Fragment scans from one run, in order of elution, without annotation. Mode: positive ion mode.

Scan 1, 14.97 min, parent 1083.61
1083.60: 999
1021.60: 776
1039.62: 135
1003.59: 43
1065.60: 41
893.52: 21

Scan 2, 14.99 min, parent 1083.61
1083.60: 999
1021.60: 797
1039.61: 147
1003.59: 46
1065.60: 42
263.19: 19

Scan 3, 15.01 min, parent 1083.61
1083.60: 999
1021.60: 841
1039.61: 147
1003.59: 54
1065.59: 47

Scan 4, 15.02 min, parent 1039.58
1039.58: 999
977.58: 723
995.59: 342
1037.60: 51
959.57: 30
263.19: 23

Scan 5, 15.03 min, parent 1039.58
1039.58: 999
977.58: 727
995.59: 355
1021.57: 42
1037.60: 34
263.19: 32
959.56: 29
849.50: 19

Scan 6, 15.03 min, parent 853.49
319.21: 999
263.19: 686
129.16: 615
97.15: 479
193.17: 386
853.49: 354
85.15: 342
391.26: 328
179.16: 325
363.20: 310
127.14: 252
281.20: 246
109.14: 230
707.40: 207
301.20: 206
123.15: 197
111.16: 190
725.41: 190
613.37: 164
413.23: 163
69.17: 152
149.15: 148
445.25: 144
409.27: 138
351.23: 137
95.13: 127
137.12: 119
675.37: 111

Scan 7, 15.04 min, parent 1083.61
1083.60: 999
1021.60: 803
1039.61: 132
1003.59: 48
1065.59: 40
263.19: 17

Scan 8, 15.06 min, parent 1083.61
1083.60: 999
1021.60: 884
1039.61: 148
1003.59: 47
1065.59: 46
263.19: 24
893.52: 21

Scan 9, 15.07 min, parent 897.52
331.21: 999
263.19: 979
137.12: 922
407.22: 863
129.16: 730
179.16: 680
363.23: 566
123.15: 511
97.15: 510
897.52: 501
391.26: 500
139.14: 495
375.19: 435
751.42: 323
85.15: 317
183.11: 311
439.24: 307
109.14: 302
281.20: 300
409.27: 268
689.43: 264
153.11: 234
149.15: 227
111.16: 225
125.16: 217
657.40: 209
471.26: 192
235.17: 186

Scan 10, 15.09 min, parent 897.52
331.21: 999
263.19: 976
137.12: 915
407.22: 870
129.16: 695
179.15: 675
363.23: 561
123.15: 545
391.26: 470
139.14: 466
375.19: 446
897.51: 422
97.15: 391
85.15: 340
109.14: 292
183.11: 275
409.27: 272
281.20: 261
751.42: 260
153.11: 253
439.24: 245
111.16: 235
471.26: 226
149.15: 220
689.42: 216
657.40: 206
125.16: 204
313.20: 195

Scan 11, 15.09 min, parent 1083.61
1083.60: 999
1021.60: 841
1039.61: 129
1003.59: 51
1065.59: 39
893.52: 24
1080.65: 19

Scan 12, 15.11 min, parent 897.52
331.21: 999
263.19: 906
407.21: 905
137.12: 819
129.16: 629
179.15: 616
363.23: 541
391.26: 488
375.19: 467
123.15: 460
139.14: 407
97.15: 398
897.51: 383
85.15: 307
109.14: 272
439.24: 263
409.27: 260
183.11: 257
751.42: 254
281.20: 251
689.42: 241
471.26: 241
153.11: 227
657.40: 208
111.16: 205
149.15: 193
313.20: 186
125.16: 177

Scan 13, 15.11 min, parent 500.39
172.13: 999
500.39: 346
173.13: 111

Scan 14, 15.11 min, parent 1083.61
1021.60: 999
1083.60: 998
1022.60: 548
1039.61: 175
1003.59: 61
1065.59: 43
893.52: 25

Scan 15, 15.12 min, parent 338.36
338.36: 999
321.33: 198
97.18: 110
83.18: 102
95.17: 73
303.33: 70
114.16: 68
81.16: 61
69.17: 57
135.18: 57
149.19: 35
86.15: 28
125.17: 27
226.25: 25
163.20: 24
268.29: 23
240.27: 19
184.22: 17

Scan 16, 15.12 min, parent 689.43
263.19: 999
331.21: 930
179.15: 731
137.12: 557
149.15: 544
123.15: 491
109.14: 383
625.37: 270
593.35: 262
139.14: 262
71.15: 254
135.14: 248
111.16: 223
363.23: 173
153.15: 172
125.16: 129
161.15: 117
175.16: 113
167.16: 110
93.15: 103
193.17: 74
203.18: 72
97.15: 68
81.16: 53

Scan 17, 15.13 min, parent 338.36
338.36: 999
321.33: 196
83.18: 94
97.18: 90
303.33: 80
95.17: 65
114.16: 47
100.16: 45
69.17: 45
135.18: 45
81.16: 44
121.17: 41
111.19: 40
109.18: 38
107.16: 37
93.15: 33
128.17: 27
149.19: 25
125.16: 24
123.19: 22
86.15: 21
142.18: 21
226.25: 19
212.24: 19
254.28: 18
240.26: 18
268.29: 17
163.20: 17

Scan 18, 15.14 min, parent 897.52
407.22: 999
331.21: 969
263.19: 948
137.12: 815
129.16: 641
363.23: 599
179.15: 588
391.26: 520
375.19: 463
897.52: 428
123.15: 422
139.14: 416
97.15: 369
281.20: 317
409.27: 301
439.24: 289
471.26: 288
85.15: 272
751.42: 260
183.11: 255
109.14: 249
689.42: 245
153.11: 232
657.40: 230
111.16: 205
395.25: 200
625.37: 198
149.15: 192

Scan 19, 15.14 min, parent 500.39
172.13: 999
500.39: 355
173.13: 115

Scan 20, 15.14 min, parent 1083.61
1083.60: 999
1021.60: 674
1039.61: 109
1065.59: 49
1003.60: 37
893.53: 19

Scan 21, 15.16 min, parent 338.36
338.36: 999
321.33: 222
83.18: 111
97.18: 101
303.33: 92
95.17: 68
69.17: 53
81.16: 52
100.16: 52
114.17: 50
322.34: 50
135.18: 46
121.17: 44
93.15: 44
109.18: 44
111.19: 40
107.16: 39
128.17: 31
149.19: 29
86.15: 27
125.16: 24
142.18: 22
79.15: 22
123.19: 22
226.25: 21
156.19: 21
240.27: 20
254.28: 19

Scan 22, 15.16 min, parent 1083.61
1021.60: 999
1083.60: 998
1039.61: 162
1003.59: 60
1065.59: 46
893.52: 25

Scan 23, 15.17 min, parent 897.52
331.21: 999
137.12: 959
407.22: 947
263.19: 940
129.16: 684
179.16: 671
363.23: 564
139.14: 508
391.26: 483
123.15: 480
897.52: 462
375.19: 461
97.15: 419
109.14: 316
281.20: 302
439.24: 289
751.42: 282
85.15: 280
409.27: 261
183.11: 254
111.16: 245
153.11: 242
657.40: 233
689.42: 215
149.15: 195
471.27: 190
125.16: 182
395.25: 179

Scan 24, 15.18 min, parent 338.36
338.36: 999
321.33: 200
83.18: 120
97.18: 102
303.33: 86
95.17: 68
100.16: 56
114.17: 53
81.16: 52
135.18: 48
69.17: 47
121.17: 46
93.15: 44
111.19: 44
109.18: 42
107.16: 39
128.17: 32
86.15: 30
149.19: 28
123.19: 24
71.19: 23
125.16: 23
142.18: 21
240.27: 20
163.20: 19
226.25: 19
170.21: 18
139.17: 18

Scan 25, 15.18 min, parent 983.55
951.52: 999
889.52: 907
921.55: 597
952.53: 544
983.55: 410
907.53: 105
743.43: 73
761.44: 60
939.56: 41
793.47: 37
805.43: 30

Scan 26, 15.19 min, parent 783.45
263.19: 999
137.12: 591
331.21: 336
721.45: 306
783.45: 301
123.15: 240
407.22: 239
179.15: 231
109.14: 228
139.14: 192
153.11: 184
363.23: 181
625.37: 176
149.15: 171
657.40: 165
689.42: 157
593.35: 151
99.13: 143
125.16: 142
151.13: 132
135.14: 111
319.21: 109
333.22: 107
245.19: 106
375.19: 105
193.17: 104
113.13: 100
247.16: 99

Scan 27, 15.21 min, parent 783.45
263.19: 999
137.12: 633
331.21: 371
721.45: 322
783.45: 314
407.22: 269
123.15: 263
179.15: 262
109.14: 254
139.14: 223
625.37: 219
657.40: 204
153.11: 195
363.23: 192
593.35: 189
99.13: 176
149.15: 175
264.20: 174
689.42: 162
125.16: 154
151.13: 136
319.21: 136
333.22: 124
375.19: 121
135.14: 113
245.19: 106
193.17: 106
247.16: 103

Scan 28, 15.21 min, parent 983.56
951.53: 999
889.53: 897
921.55: 599
952.53: 510
890.53: 443
983.55: 399
953.53: 150
907.54: 96
743.43: 83
761.44: 67
805.43: 38
793.47: 37
939.56: 34

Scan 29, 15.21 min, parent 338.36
338.36: 999
321.34: 205
97.18: 140
83.18: 118
303.33: 87
109.18: 65
95.17: 64
69.17: 51
114.16: 50
135.18: 46
125.16: 36
149.19: 35
212.24: 32
170.21: 26

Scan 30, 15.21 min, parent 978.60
978.59: 999
263.19: 929
951.53: 923
889.52: 681
331.21: 626
921.55: 492
916.59: 325
137.12: 234
179.16: 164
129.16: 157
375.19: 140
946.57: 135
139.14: 121
123.15: 113
247.17: 101
363.23: 94
593.35: 75
245.18: 75
407.22: 75
109.14: 74
319.21: 74
235.17: 73
313.20: 65
351.23: 62
97.15: 61
625.37: 55
743.43: 53
383.25: 52

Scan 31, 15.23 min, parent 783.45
263.19: 999
137.12: 624
331.21: 391
721.45: 331
783.45: 312
179.15: 266
407.22: 263
123.15: 261
109.14: 245
139.14: 221
625.37: 215
657.40: 209
363.23: 204
153.11: 200
149.15: 185
99.13: 181
593.35: 177
264.20: 172
689.42: 157
151.13: 152
125.16: 151
319.21: 131
333.22: 122
375.19: 116
245.19: 114
135.14: 112
193.17: 112
107.16: 108

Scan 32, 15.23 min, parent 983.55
951.53: 999
889.53: 703
952.53: 542
921.55: 489
983.55: 406
890.53: 342
743.43: 73
907.54: 72
761.44: 55
805.43: 36
793.47: 34
939.56: 28

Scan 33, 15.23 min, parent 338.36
338.36: 999
321.33: 157
97.18: 132
83.18: 98
95.17: 66
109.18: 55
121.17: 54
69.17: 40
149.19: 39
135.18: 34

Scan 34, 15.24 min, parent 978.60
978.60: 999
951.52: 795
263.19: 773
889.52: 577
331.21: 520
921.55: 443
916.59: 303
137.12: 218
129.16: 161
179.16: 133
375.19: 125
946.57: 118
123.15: 93
139.14: 91
247.16: 74
363.23: 68
593.35: 67
127.18: 67
109.14: 63
625.37: 59
351.23: 57
97.15: 55
319.21: 53
313.20: 52
407.22: 51
383.25: 49
235.17: 47
71.15: 46

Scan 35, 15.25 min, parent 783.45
263.19: 999
137.12: 691
331.21: 329
783.45: 299
721.45: 284
123.15: 273
109.14: 268
179.15: 250
139.14: 243
407.22: 236
153.11: 206
149.15: 187
151.13: 186
99.13: 176
363.23: 174
125.16: 164
625.37: 162
657.40: 159
593.35: 143
689.42: 137
135.14: 134
319.21: 129
333.22: 118
193.17: 115
107.16: 112
245.19: 108
375.19: 106
113.13: 105

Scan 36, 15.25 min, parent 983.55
951.52: 999
889.52: 883
921.55: 583
952.53: 534
983.55: 425
907.53: 99
743.43: 83
761.44: 61
939.56: 39
805.43: 33
793.47: 32

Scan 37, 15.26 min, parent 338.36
338.36: 999
321.33: 216
83.18: 120
97.18: 117
69.17: 67
95.17: 66
121.17: 57
111.19: 56
109.18: 51
135.18: 44
156.19: 41
184.22: 36
212.24: 24

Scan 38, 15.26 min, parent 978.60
978.59: 999
951.52: 865
263.19: 778
889.52: 575
331.21: 526
921.55: 433
916.59: 289
137.12: 237
179.15: 134
129.16: 131
375.19: 121
946.57: 120
139.14: 94
247.16: 87
123.15: 77
109.14: 70
313.20: 69
363.23: 67
593.35: 65
407.22: 57
97.15: 55
625.37: 53
85.15: 45
149.15: 42
383.26: 41
743.43: 40
193.17: 38
155.13: 37

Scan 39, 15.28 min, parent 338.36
338.36: 999
321.33: 216
83.18: 134
97.18: 131
95.17: 100
114.16: 75
303.33: 69
69.17: 53
128.17: 49
149.19: 39
125.16: 38
139.21: 23
170.21: 23
226.25: 20
254.28: 19

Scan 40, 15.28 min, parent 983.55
951.52: 999
889.52: 863
921.55: 604
983.55: 402
907.53: 101
743.43: 66
761.44: 54
793.47: 38
939.56: 37
805.43: 29

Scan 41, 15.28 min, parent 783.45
263.19: 999
137.12: 708
331.21: 354
123.15: 322
783.45: 322
179.15: 304
721.45: 298
109.14: 283
149.15: 243
153.11: 224
139.14: 221
407.22: 219
99.13: 194
125.16: 175
625.37: 160
689.42: 151
363.23: 151
657.40: 144
593.35: 134
319.21: 125
333.22: 117
113.13: 116
245.19: 115
193.17: 113
135.14: 112
183.11: 97
219.18: 96
71.15: 94

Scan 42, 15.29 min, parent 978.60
951.52: 999
978.59: 845
889.52: 776
263.19: 715
921.55: 529
331.21: 447
137.12: 260
916.59: 248
179.15: 144
375.20: 102
139.14: 84
123.15: 70
109.14: 65
313.20: 51
625.37: 50
85.16: 48
193.17: 41
151.13: 40
153.15: 33

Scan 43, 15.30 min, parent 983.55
951.52: 999
889.52: 790
921.55: 580
983.55: 409
907.54: 102
743.43: 73
761.44: 57
805.43: 33

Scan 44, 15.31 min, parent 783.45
263.19: 999
137.12: 701
331.21: 370
123.15: 365
783.45: 363
139.14: 345
721.45: 306
179.15: 301
109.18: 289
153.11: 243
657.40: 213
407.22: 212
149.15: 204
125.16: 187
99.13: 176
151.13: 172
593.35: 165
689.42: 158
363.23: 157
113.13: 153
193.17: 117
333.22: 115
245.19: 115
232.10: 114
175.16: 108
71.15: 103
219.18: 96
161.15: 94

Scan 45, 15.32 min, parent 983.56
951.52: 999
889.52: 711
921.55: 513
983.55: 399
743.43: 52
761.44: 42
805.43: 28
793.47: 26

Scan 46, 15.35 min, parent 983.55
951.53: 999
889.53: 775
921.55: 584
983.55: 433
743.44: 53
761.45: 45
793.47: 29

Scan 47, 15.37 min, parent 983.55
951.53: 999
889.53: 782
921.55: 553
983.55: 453
743.44: 48
761.45: 41
793.47: 27

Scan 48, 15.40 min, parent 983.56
951.53: 999
889.52: 740
921.55: 596
983.55: 423
743.43: 41

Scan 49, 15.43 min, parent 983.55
951.52: 999
889.52: 793
921.55: 579
983.55: 455
743.43: 51

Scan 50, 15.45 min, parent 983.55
951.52: 999
889.52: 651
921.55: 568
983.55: 418
232.10: 50

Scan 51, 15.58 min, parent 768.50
116.14: 999
119.16: 193
768.50: 114
70.17: 103
519.37: 62
653.44: 48
135.14: 37

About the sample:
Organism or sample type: Streptomyces sp.
Strain: SCSIO 001680 (strain 63)
Medium: SM10
Method: positive mode LC-MS/MS
Time: 12 days
Material: culture supernatant and cell pellet extract
Title: Streptomyces sp. SCSIO 001680 associated with nudibranch
